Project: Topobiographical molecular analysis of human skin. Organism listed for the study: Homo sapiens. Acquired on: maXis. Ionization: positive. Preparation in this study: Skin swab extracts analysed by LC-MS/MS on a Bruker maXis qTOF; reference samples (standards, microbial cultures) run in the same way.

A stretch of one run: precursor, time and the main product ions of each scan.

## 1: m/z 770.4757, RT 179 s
133.0857 <0.279> 221.1359 <0.223> 265.1673 <0.214> 277.1645 <0.294> 309.1912 <0.148> 321.1914 <0.187> 710.4246 <0.158> 753.4498 <1.000> 754.4501 <0.348> 770.4741 <0.754>

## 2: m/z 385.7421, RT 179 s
124.0775 <0.201> 133.0847 <0.689> 177.1116 <0.205> 189.1129 <0.201> 236.1381 <0.233> 283.1748 <0.188> 349.1883 <0.242> 361.1799 <0.240> 377.2301 <0.201> 384.2052 <1.000>

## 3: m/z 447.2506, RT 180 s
133.0861 <0.547> 188.1028 <0.700> 203.1082 <0.493> 221.1400 <0.537> 232.1252 <0.847> 265.1682 <0.498> 298.1738 <0.493> 428.2586 <0.586> 439.2551 <1.000> 439.7592 <0.507>

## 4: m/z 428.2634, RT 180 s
133.0856 <0.494> 166.0873 <0.618> 177.1140 <0.840> 210.1136 <0.654> 295.0816 <1.000> 325.0378 <0.438> 391.1603 <0.537> 415.2738 <0.451> 425.2212 <0.821> 425.7323 <0.636>

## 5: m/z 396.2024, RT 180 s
166.0860 <0.185> 177.1111 <0.207> 225.1193 <0.119> 313.1735 <0.088> 317.1584 <0.079> 371.7720 <0.092> 388.2165 <0.255> 388.7168 <0.177> 393.2115 <0.193> 396.2010 <1.000>

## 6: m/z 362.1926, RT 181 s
133.0842 <0.048> 144.0757 <0.046> 188.1028 <0.035> 189.0418 <0.078> 221.1384 <0.056> 233.0694 <0.034> 243.0992 <0.053> 359.1833 <0.084> 359.6852 <0.068> 362.1921 <1.000>

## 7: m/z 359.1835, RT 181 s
105.0283 <0.112> 133.0849 <0.223> 144.0762 <0.185> 163.0750 <0.205> 166.0886 <0.232> 188.1062 <0.104> 189.0444 <0.102> 210.1170 <0.147> 221.1336 <0.210> 359.1846 <1.000>

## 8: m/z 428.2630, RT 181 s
124.0775 <0.543> 133.0854 <1.000> 144.0753 <0.391> 146.0912 <0.388> 155.0976 <0.345> 177.1137 <0.655> 221.1364 <0.690> 370.1752 <0.938> 425.2246 <0.593> 425.7274 <0.581>

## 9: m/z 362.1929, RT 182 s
133.0871 <0.168> 146.0535 <0.065> 155.0993 <0.131> 167.0662 <0.060> 177.1113 <0.095> 218.0990 <0.061> 221.1359 <0.086> 359.1899 <0.171> 359.6861 <0.076> 362.1938 <1.000>

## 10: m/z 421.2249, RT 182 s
199.1259 <0.110> 221.1422 <0.104> 349.1859 <0.125> 381.1988 <0.093> 406.2422 <0.087> 410.7402 <0.156> 418.2174 <0.413> 418.7176 <0.219> 419.2183 <0.173> 421.2245 <1.000>

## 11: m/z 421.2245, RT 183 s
177.1128 <0.311> 201.0303 <0.171> 221.1406 <0.248> 261.1338 <0.199> 280.1678 <0.152> 410.2393 <0.215> 418.2148 <0.397> 418.7156 <0.435> 419.2277 <0.178> 421.2255 <1.000>

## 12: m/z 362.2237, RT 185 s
102.0667 <0.276> 124.0797 <0.170> 133.0848 <1.000> 146.0934 <0.157> 155.0966 <0.236> 163.0734 <0.249> 177.1134 <0.465> 199.1223 <0.178> 238.1379 <0.113> 362.2263 <0.168>

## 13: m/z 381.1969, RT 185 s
133.0858 <0.236> 155.0985 <0.148> 166.0896 <0.304> 177.1100 <0.137> 188.1017 <0.213> 233.0690 <0.168> 362.2245 <0.151> 362.7264 <0.136> 373.2141 <0.248> 381.1975 <1.000>

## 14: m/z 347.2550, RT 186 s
127.1099 <0.171> 156.8949 <0.159> 160.9892 <0.145> 184.1696 <1.000> 185.1729 <0.238> 185.2033 <0.151> 209.0146 <0.145> 220.0831 <0.183> 243.1356 <0.156> 284.1363 <0.159>

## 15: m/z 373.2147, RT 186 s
89.0589 <0.450> 102.0663 <0.402> 133.0833 <1.000> 144.0718 <0.592> 155.0966 <0.438> 166.0903 <0.704> 177.1126 <0.905> 188.1024 <0.586> 232.1253 <0.550> 362.2265 <0.586>

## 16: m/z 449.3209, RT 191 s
155.1015 <0.258> 177.1093 <0.241> 184.1690 <0.994> 185.1722 <0.271> 306.2095 <0.501> 306.7075 <0.443> 325.1825 <0.629> 343.1919 <0.490> 439.2595 <0.354> 449.3230 <1.000>

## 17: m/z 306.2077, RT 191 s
165.0519 <0.123> 184.1691 <1.000> 185.1699 <0.128> 206.1517 <0.375> 240.1199 <0.190> 251.2099 <0.481> 265.2265 <0.188> 279.1786 <0.100> 281.1929 <0.134> 306.2080 <0.889>

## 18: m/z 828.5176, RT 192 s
133.0853 <0.079> 177.1111 <0.070> 221.1401 <0.187> 265.1638 <0.092> 309.1896 <0.069> 353.2173 <0.098> 811.4893 <0.549> 812.4973 <0.243> 813.4850 <0.124> 828.5165 <1.000>

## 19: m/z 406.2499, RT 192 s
102.0667 <0.383> 124.0788 <0.472> 133.0851 <1.000> 146.0950 <0.325> 155.0994 <0.340> 168.1080 <0.221> 177.1115 <0.855> 199.1251 <0.234> 243.1526 <0.234> 309.1909 <0.186>

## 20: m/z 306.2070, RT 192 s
126.0519 <0.243> 184.1654 <0.605> 185.1783 <0.180> 206.1469 <0.623> 224.1325 <0.168> 236.1350 <0.275> 251.2103 <0.431> 281.1933 <0.335> 303.7907 <0.204> 306.2073 <1.000>

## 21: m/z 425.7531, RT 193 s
133.0839 <0.582> 144.0776 <0.437> 166.0920 <0.550> 177.1110 <1.000> 188.1028 <0.610> 232.1309 <0.451> 233.0679 <0.361> 414.7639 <0.317> 417.2415 <0.474> 417.7431 <0.359>

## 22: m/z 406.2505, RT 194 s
102.0663 <0.223> 124.0815 <0.177> 133.0852 <1.000> 155.0954 <0.226> 177.1110 <0.478> 178.1167 <0.130> 199.1250 <0.433> 221.1361 <0.441> 243.1501 <0.151> 406.2499 <0.255>

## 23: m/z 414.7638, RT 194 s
133.0846 <1.000> 146.0927 <0.312> 155.1000 <0.629> 177.1116 <0.475> 188.1004 <0.469> 199.1251 <0.416> 221.1394 <0.621> 243.1517 <0.559> 265.1687 <0.410> 406.2527 <0.478>

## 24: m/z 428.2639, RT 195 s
102.0661 <0.179> 124.0787 <0.367> 131.0692 <0.199> 133.0853 <1.000> 146.0929 <0.225> 155.0984 <0.582> 177.1116 <0.803> 199.1258 <0.419> 221.1398 <0.456> 265.1639 <0.174>

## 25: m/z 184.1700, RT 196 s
98.9580 <0.084> 109.0982 <0.106> 118.8437 <0.085> 126.9667 <0.129> 127.1101 <0.286> 163.0911 <0.151> 164.1028 <0.071> 168.1141 <0.068> 172.0930 <0.142> 184.1687 <1.000>

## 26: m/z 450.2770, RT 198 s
102.0650 <0.158> 124.0792 <0.124> 133.0850 <1.000> 134.0856 <0.117> 146.0930 <0.134> 155.0979 <0.350> 177.1114 <0.849> 199.1257 <0.207> 221.1380 <0.333> 243.1523 <0.160>

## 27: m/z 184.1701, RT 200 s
109.0974 <0.063> 110.1104 <0.042> 116.9703 <0.056> 127.1103 <0.278> 128.1119 <0.070> 143.1146 <0.042> 163.0955 <0.045> 172.0972 <0.081> 181.1043 <0.095> 184.1693 <1.000>

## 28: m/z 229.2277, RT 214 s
114.9690 <0.071> 127.1107 <0.219> 127.9710 <0.066> 128.1150 <0.060> 156.1336 <0.079> 184.1691 <1.000> 185.1745 <0.203> 225.7662 <0.074> 229.2266 <0.192>

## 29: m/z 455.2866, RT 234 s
101.0575 <0.082> 133.0832 <0.137> 143.0599 <0.090> 143.1060 <1.000> 144.1069 <0.164> 161.0548 <0.077> 212.2008 <0.077> 232.1334 <0.091> 305.1952 <0.103> 439.2409 <0.071>

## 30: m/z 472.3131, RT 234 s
101.0555 <0.088> 102.0696 <0.081> 133.0853 <0.270> 143.1053 <1.000> 189.1145 <0.082> 261.1743 <0.082> 275.1836 <0.086> 305.1947 <0.132> 349.2189 <0.089> 456.2867 <0.084>

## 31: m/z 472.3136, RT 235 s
124.0819 <0.074> 133.0847 <0.099> 143.1060 <1.000> 144.1080 <0.235> 145.0846 <0.130> 177.1067 <0.071> 251.1483 <0.082> 261.1681 <0.106> 357.2119 <0.073> 455.2832 <0.084>

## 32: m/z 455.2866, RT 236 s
124.0797 <0.151> 133.0859 <0.104> 138.0451 <0.073> 141.0309 <0.077> 143.1052 <1.000> 144.1115 <0.139> 145.0113 <0.078> 175.0910 <0.080> 196.0936 <0.086> 453.7381 <0.078>

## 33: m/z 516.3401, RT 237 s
133.0836 <0.148> 143.1057 <1.000> 144.1086 <0.087> 189.1118 <0.057> 195.1207 <0.049> 233.1411 <0.048> 305.1977 <0.054> 349.2267 <0.064> 499.3104 <0.262> 500.3178 <0.076>

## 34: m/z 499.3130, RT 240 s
102.0676 <0.111> 124.0788 <0.124> 133.0840 <0.500> 134.0915 <0.074> 137.0608 <0.081> 143.1055 <1.000> 144.1064 <0.108> 166.0874 <0.102> 177.1102 <0.202> 178.1122 <0.093>

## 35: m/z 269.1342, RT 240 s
98.9742 <0.083> 107.0434 <0.085> 130.9989 <0.069> 143.1052 <0.120> 186.1165 <0.074> 198.0833 <0.072> 211.2141 <0.095> 245.0713 <0.085> 267.1506 <0.109> 269.1341 <1.000>

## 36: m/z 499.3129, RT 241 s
102.0657 <0.183> 124.0785 <0.119> 133.0850 <0.211> 143.1056 <1.000> 144.1071 <0.310> 145.0883 <0.126> 155.0977 <0.097> 177.1108 <0.181> 212.2007 <0.194> 437.2384 <0.095>

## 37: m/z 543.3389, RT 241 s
102.0658 <0.073> 118.9652 <0.066> 133.0848 <0.272> 143.1054 <1.000> 144.1095 <0.098> 145.0123 <0.086> 175.0866 <0.081> 177.1115 <0.192> 221.1341 <0.065> 492.5543 <0.076>

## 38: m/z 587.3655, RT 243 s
143.1053 <1.000> 145.0853 <0.172> 185.1085 <0.132> 228.8003 <0.139> 239.1609 <0.170> 260.1435 <0.136> 285.1327 <0.132> 335.2415 <0.160> 488.2076 <0.129> 562.8885 <0.129>

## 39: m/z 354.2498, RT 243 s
98.9691 <0.084> 116.0119 <0.114> 143.1054 <1.000> 144.1068 <0.175> 150.9757 <0.117> 236.1992 <0.099> 239.1486 <0.091> 250.2163 <0.091> 285.2234 <0.091> 313.1371 <0.097>

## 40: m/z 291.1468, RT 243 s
143.1066 <0.200> 190.1727 <0.286> 195.1219 <0.133> 212.0907 <0.178> 221.8923 <0.161> 233.1041 <0.156> 242.1102 <0.136> 269.1469 <0.167> 277.0904 <0.128> 291.1471 <1.000>

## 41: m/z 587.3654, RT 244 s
124.0775 <0.095> 133.0846 <0.427> 143.1054 <1.000> 144.1114 <0.114> 145.0835 <0.161> 189.1096 <0.199> 212.2037 <0.102> 245.1429 <0.097> 283.1816 <0.097> 332.2151 <0.095>

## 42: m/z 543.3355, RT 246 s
102.0623 <0.168> 124.0789 <0.237> 133.0829 <0.464> 143.1061 <1.000> 144.1066 <0.153> 146.0926 <0.305> 155.0990 <0.223> 177.1103 <0.575> 187.1298 <0.186> 199.1315 <0.131>

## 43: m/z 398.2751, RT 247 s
111.0389 <0.086> 135.0865 <0.105> 141.9606 <0.095> 143.1051 <1.000> 144.1090 <0.119> 268.0387 <0.122> 275.1902 <0.105> 331.2299 <0.119> 353.2118 <0.313> 396.6981 <0.098>

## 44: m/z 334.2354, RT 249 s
126.0495 <0.258> 155.1447 <0.150> 210.1198 <0.126> 212.2002 <0.973> 213.2019 <0.199> 234.1821 <0.218> 268.1608 <0.139> 279.2395 <0.417> 312.2369 <0.123> 334.2397 <1.000>

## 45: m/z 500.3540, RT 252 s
212.2012 <1.000> 213.2037 <0.134> 219.0675 <0.084> 315.2655 <0.473> 325.1936 <0.127> 326.1884 <0.125> 343.2036 <0.106> 369.1807 <0.109> 474.2491 <0.091> 500.3522 <0.228>

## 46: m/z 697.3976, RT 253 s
210.1114 <0.040> 220.1184 <0.038> 222.1442 <0.036> 306.1836 <0.044> 581.3131 <0.057> 582.3133 <0.037> 612.6982 <0.044> 642.2672 <0.039> 676.4156 <0.039> 697.3973 <1.000>

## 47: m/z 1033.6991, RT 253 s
117.0898 <0.074> 212.2015 <1.000> 213.2053 <0.313> 222.1442 <0.081> 315.2647 <0.933> 316.2719 <0.250> 321.1873 <0.071> 365.1906 <0.074> 367.1923 <0.081> 558.1520 <0.070>

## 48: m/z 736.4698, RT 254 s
133.0850 <0.244> 143.1056 <1.000> 177.1136 <0.291> 221.1427 <0.244> 277.1617 <0.168> 287.1826 <0.115> 455.2813 <0.132> 719.4444 <0.280> 720.4434 <0.335> 736.4675 <0.388>

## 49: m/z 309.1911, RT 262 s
118.1142 <0.078> 171.1359 <0.155> 189.0253 <0.079> 194.1979 <0.069> 201.1516 <0.068> 205.0258 <0.086> 212.2017 <1.000> 213.2028 <0.118> 221.9960 <0.063> 266.2120 <0.065>

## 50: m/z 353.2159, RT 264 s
127.1128 <0.113> 171.1381 <1.000> 172.1421 <0.187> 181.0453 <0.106> 228.8665 <0.104> 245.1744 <0.163> 289.2018 <0.184> 308.8689 <0.104> 311.1204 <0.113> 333.2708 <0.108>

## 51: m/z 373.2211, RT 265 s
130.0854 <0.129> 208.8536 <0.070> 225.1659 <0.088> 226.8628 <0.075> 240.2363 <0.254> 241.2383 <0.079> 289.1260 <0.069> 291.1381 <0.097> 324.8294 <0.069> 373.2216 <1.000>

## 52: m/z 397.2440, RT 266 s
108.9594 <0.066> 111.9681 <0.073> 171.1376 <1.000> 172.1419 <0.353> 207.1241 <0.071> 243.1541 <0.069> 289.2006 <0.261> 325.1234 <0.075> 333.2293 <0.122> 395.2642 <0.087>

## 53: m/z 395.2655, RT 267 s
100.9615 <0.099> 119.0671 <0.109> 133.0876 <0.132> 145.0817 <0.099> 146.0871 <0.095> 171.1380 <1.000> 172.1399 <0.451> 210.8529 <0.136> 245.1896 <0.107> 289.2033 <0.148>

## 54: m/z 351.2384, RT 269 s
109.1026 <0.063> 126.0546 <0.078> 145.0913 <0.060> 171.1373 <1.000> 172.1403 <0.393> 202.1513 <0.078> 244.0294 <0.067> 245.1759 <0.095> 248.2028 <0.098> 293.2560 <0.059>

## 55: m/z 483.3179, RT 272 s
102.0644 <0.048> 133.0853 <0.188> 171.1371 <1.000> 172.1416 <0.140> 189.1094 <0.059> 289.2025 <0.079>

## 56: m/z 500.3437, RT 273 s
102.0653 <0.239> 124.0793 <0.145> 133.0854 <0.258> 144.0750 <0.119> 171.1376 <1.000> 177.1108 <0.167> 289.2010 <0.116> 333.2310 <0.132> 377.2510 <0.160> 417.2821 <0.110>

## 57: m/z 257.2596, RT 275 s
155.1451 <0.045> 212.2018 <1.000> 213.2043 <0.176> 214.2083 <0.051> 257.2607 <0.308>

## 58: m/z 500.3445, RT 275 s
133.0858 <0.236> 145.0856 <0.107> 171.1379 <1.000> 172.1416 <0.277> 177.1094 <0.082> 289.2027 <0.134> 290.2047 <0.078> 377.2595 <0.088> 483.3165 <0.274> 500.3430 <0.076>

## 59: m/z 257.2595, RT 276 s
155.1407 <0.044> 212.2009 <1.000> 213.2026 <0.173> 257.2606 <0.282>

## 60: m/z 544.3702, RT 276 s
102.0667 <0.130> 124.0792 <0.098> 133.0862 <0.245> 146.0933 <0.114> 168.1060 <0.097> 171.1378 <1.000> 172.1410 <0.135> 177.1099 <0.183> 377.2550 <0.155> 527.3407 <0.172>

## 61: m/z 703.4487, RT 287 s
133.0848 <0.388> 171.1381 <1.000> 172.1396 <0.192> 177.1109 <0.259> 178.1119 <0.103> 189.1121 <0.134> 221.1368 <0.117> 233.1398 <0.099> 303.2175 <0.179> 703.4510 <0.105>

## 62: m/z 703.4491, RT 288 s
101.0583 <0.080> 133.0844 <0.277> 145.0867 <0.094> 171.1373 <1.000> 172.1398 <0.116> 173.1484 <0.081> 177.1112 <0.132> 221.1391 <0.134> 303.2170 <0.087> 703.4429 <0.184>

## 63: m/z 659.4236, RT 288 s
133.0840 <0.269> 145.0838 <0.083> 171.1372 <1.000> 172.1400 <0.146> 177.1122 <0.119> 189.1115 <0.091> 215.1652 <0.100> 240.2308 <0.099> 277.1658 <0.069> 303.2147 <0.093>

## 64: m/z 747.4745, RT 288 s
133.0849 <0.276> 134.0852 <0.118> 171.1377 <1.000> 172.1382 <0.155> 177.1113 <0.160> 189.1095 <0.197> 221.1395 <0.106> 233.1417 <0.089> 265.1667 <0.090> 747.4725 <0.194>

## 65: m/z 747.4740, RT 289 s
133.0833 <0.499> 171.1376 <1.000> 172.1400 <0.126> 177.1073 <0.110> 189.1084 <0.217> 215.1310 <0.128> 222.1404 <0.110> 233.1384 <0.151> 277.1628 <0.187> 747.4683 <0.152>

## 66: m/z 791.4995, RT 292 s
133.0856 <0.250> 155.0977 <0.157> 171.1366 <1.000> 172.1397 <0.144> 221.1363 <0.217> 240.2333 <0.308> 303.2139 <0.222> 321.1909 <0.172> 376.7156 <0.154> 791.4944 <0.154>

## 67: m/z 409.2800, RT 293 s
127.1108 <0.082> 130.9625 <0.049> 133.0852 <0.111> 171.1370 <1.000> 172.1413 <0.126> 173.0385 <0.056> 215.0902 <0.047> 243.1045 <0.055> 365.2704 <0.077> 368.0846 <0.051>

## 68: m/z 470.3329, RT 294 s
133.0869 <0.075> 171.1383 <1.000> 172.1411 <0.209> 453.3067 <0.119> 470.3354 <0.048>

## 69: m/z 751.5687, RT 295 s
183.1753 <0.045> 240.2329 <1.000> 241.2361 <0.148> 242.2448 <0.048> 343.2974 <0.322> 344.2979 <0.070>

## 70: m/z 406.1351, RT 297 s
140.9978 <0.120> 174.9404 <0.099> 195.9245 <0.135> 284.1328 <0.107> 285.1526 <0.915> 286.1534 <0.260> 303.1624 <1.000> 304.1633 <0.434> 326.1815 <0.178> 365.1021 <0.204>

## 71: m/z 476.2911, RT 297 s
174.1443 <0.102> 202.0071 <0.055> 379.3139 <0.097> 384.2060 <0.066> 470.9359 <0.083> 473.2769 <0.128> 474.1826 <0.085> 476.2948 <1.000>

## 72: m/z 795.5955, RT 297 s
123.1112 <0.069> 183.1709 <0.060> 205.0115 <0.078> 213.1492 <0.064> 240.2315 <1.000> 241.2370 <0.213> 343.2962 <0.625> 344.2964 <0.136> 346.3171 <0.078> 507.3121 <0.060>

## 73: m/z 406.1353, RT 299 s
155.0173 <0.063> 283.1479 <0.072> 285.1525 <0.944> 286.1535 <0.147> 287.1520 <0.082> 301.1671 <0.121> 303.1633 <1.000> 304.1660 <0.140> 326.1767 <0.064> 365.1111 <0.143>

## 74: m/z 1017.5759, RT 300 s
240.2330 <0.760> 241.2361 <0.202> 343.2967 <0.143> 353.2250 <0.270> 397.2160 <0.476> 398.2159 <0.180> 415.2282 <0.147> 707.3962 <1.000> 708.3970 <0.391> 709.4016 <0.160>

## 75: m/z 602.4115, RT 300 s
133.0840 <0.197> 171.1373 <1.000> 172.1389 <0.250> 199.1677 <0.250> 200.1740 <0.125> 229.1765 <0.127> 303.2175 <0.108> 346.2283 <0.123> 585.3823 <0.296> 602.4203 <0.236>

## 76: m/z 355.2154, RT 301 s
89.0570 <0.088> 107.0689 <1.000> 108.0685 <0.065> 124.9874 <0.077> 169.1936 <0.053> 187.0273 <0.130> 213.2160 <0.075> 240.2276 <0.057> 254.2468 <0.194> 255.2668 <0.062>

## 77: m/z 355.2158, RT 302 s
107.0691 <1.000> 108.0737 <0.105> 187.0278 <0.056> 240.2290 <0.070> 241.2400 <0.049> 254.2074 <0.078> 254.2463 <0.289> 266.2508 <0.061> 267.2567 <0.048> 275.2606 <0.045>

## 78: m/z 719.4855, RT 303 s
199.1698 <0.177> 200.1712 <0.088> 240.2330 <1.000> 241.2358 <0.124> 307.2743 <0.089> 343.2964 <0.344> 344.2998 <0.166> 365.2773 <0.531> 366.2830 <0.081> 639.3607 <0.090>

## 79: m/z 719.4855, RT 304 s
183.1722 <0.101> 199.1695 <0.341> 240.2321 <1.000> 241.2317 <0.261> 317.2397 <0.071> 343.2976 <0.529> 344.3052 <0.126> 365.2789 <0.539> 366.2786 <0.163> 367.2876 <0.065>

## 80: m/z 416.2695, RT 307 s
107.0672 <0.137> 133.0854 <0.288> 151.0961 <0.685> 152.0977 <0.082> 257.2505 <0.110> 268.2634 <0.572> 269.2677 <0.113> 319.2849 <1.000> 320.2861 <0.276> 341.2712 <0.082>

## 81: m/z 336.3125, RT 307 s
89.0589 <0.123> 95.0827 <0.120> 103.0767 <0.149> 121.0217 <0.139> 133.0847 <0.314> 151.0953 <1.000> 169.1983 <0.130> 199.1705 <0.116> 319.2834 <0.394> 320.2871 <0.165>

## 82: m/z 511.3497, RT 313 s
133.0846 <0.107> 199.1695 <1.000> 200.1723 <0.183> 317.2318 <0.067> 361.2604 <0.047>

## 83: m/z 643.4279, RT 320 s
133.0854 <0.104> 145.0847 <0.090> 177.1129 <0.122> 189.1139 <0.050> 199.1697 <1.000> 200.1727 <0.090> 643.4318 <0.056>

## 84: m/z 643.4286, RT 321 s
133.0850 <0.143> 145.0854 <0.075> 177.1116 <0.114> 189.1111 <0.045> 199.1695 <1.000> 200.1725 <0.137> 643.4251 <0.131>

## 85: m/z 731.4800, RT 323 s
133.0857 <0.348> 177.1101 <0.181> 189.1118 <0.197> 199.1689 <1.000> 200.1755 <0.215> 221.1391 <0.118> 233.1354 <0.132> 277.1645 <0.098> 287.2234 <0.088> 331.2464 <0.084>

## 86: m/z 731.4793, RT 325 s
133.0851 <0.168> 177.1107 <0.111> 189.1142 <0.121> 199.1689 <1.000> 200.1719 <0.133> 233.1391 <0.053> 243.1958 <0.053> 268.2650 <0.049> 337.1813 <0.049> 731.4829 <0.090>

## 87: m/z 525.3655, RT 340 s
133.0853 <0.168> 163.0968 <0.089> 177.1171 <0.079> 199.1695 <1.000> 200.1733 <0.253> 213.1843 <0.180> 215.1369 <0.072> 227.2003 <0.302> 258.2065 <0.076> 345.2668 <0.083>

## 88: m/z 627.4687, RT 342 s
133.0857 <0.266> 162.9881 <0.232> 177.1140 <0.219> 179.0006 <0.161> 205.0153 <0.364> 227.2006 <0.179> 549.3091 <1.000> 550.3126 <0.259> 551.3113 <0.565> 552.3111 <0.188>

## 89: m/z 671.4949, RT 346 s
177.1115 <0.236> 227.1990 <0.387> 293.0755 <0.230> 373.2046 <0.268> 417.2279 <0.216> 505.2856 <0.284> 549.3137 <0.246> 593.3379 <1.000> 594.3371 <0.479> 595.3372 <0.610>

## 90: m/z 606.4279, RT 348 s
115.0734 <0.184> 161.0219 <0.152> 215.0581 <0.159> 221.1375 <0.145> 268.2594 <0.173> 420.2285 <0.187> 579.3225 <0.141> 603.5176 <0.156> 604.6712 <0.148> 606.4233 <1.000>

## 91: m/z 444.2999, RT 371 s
107.0697 <0.165> 133.0838 <0.163> 151.0963 <0.704> 187.0206 <0.137> 303.2914 <0.202> 341.3223 <0.131> 347.3180 <1.000> 348.3232 <0.262> 349.3288 <0.131> 421.1953 <0.105>

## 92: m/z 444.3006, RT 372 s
107.0696 <0.237> 113.1347 <0.063> 133.0853 <0.105> 151.0960 <0.548> 179.1637 <0.071> 255.2319 <0.085> 285.2785 <0.084> 303.2900 <0.228> 347.3177 <1.000> 348.3207 <0.319>

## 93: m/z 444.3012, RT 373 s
107.0699 <0.259> 133.0843 <0.099> 151.0943 <0.579> 152.1008 <0.073> 187.0287 <0.169> 285.2773 <0.097> 303.2881 <0.134> 347.3167 <1.000> 348.3166 <0.193> 369.2998 <0.071>

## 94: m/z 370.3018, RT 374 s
123.1156 <0.137> 266.2444 <0.095> 268.2644 <0.720> 269.2710 <0.185> 322.3119 <0.525> 323.3133 <0.529> 324.3207 <0.102> 367.3726 <0.093> 368.3712 <0.432> 370.3032 <1.000>

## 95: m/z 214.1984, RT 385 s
128.1061 <0.328> 129.1085 <0.113> 142.1231 <0.351> 154.1173 <0.095> 168.1407 <0.097> 170.1539 <0.145> 196.1716 <0.079> 210.1834 <0.107> 212.2008 <0.108> 214.1991 <1.000>

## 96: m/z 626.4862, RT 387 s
133.0844 <0.167> 177.1133 <0.155> 221.1358 <0.085> 309.2774 <0.196> 327.2025 <1.000> 327.2878 <0.045> 328.2061 <0.196> 591.4418 <0.086> 609.4532 <0.045> 626.4855 <0.373>

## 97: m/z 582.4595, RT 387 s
133.0844 <0.117> 177.1109 <0.071> 178.1138 <0.044> 239.1473 <0.047> 283.1764 <1.000> 284.1787 <0.097> 309.2811 <0.103> 547.4231 <0.100> 565.4286 <0.049> 582.4568 <0.105>

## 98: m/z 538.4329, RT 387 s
133.0846 <0.186> 239.1497 <1.000> 240.1538 <0.186> 309.2788 <0.088> 310.2825 <0.161> 373.2919 <0.043> 457.3516 <0.068>

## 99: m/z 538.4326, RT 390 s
133.0850 <0.177> 151.0979 <0.064> 177.1110 <0.060> 239.1496 <1.000> 240.1505 <0.151> 255.2337 <0.289> 309.2772 <0.124> 373.2960 <0.159> 374.3032 <0.057> 457.3517 <0.160>

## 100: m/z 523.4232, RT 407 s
133.0867 <0.426> 137.0631 <0.120> 171.1361 <0.184> 177.1115 <0.191> 227.2013 <1.000> 228.2016 <0.145> 283.2653 <0.226> 285.2744 <0.115> 327.2029 <0.203> 523.4186 <0.149>
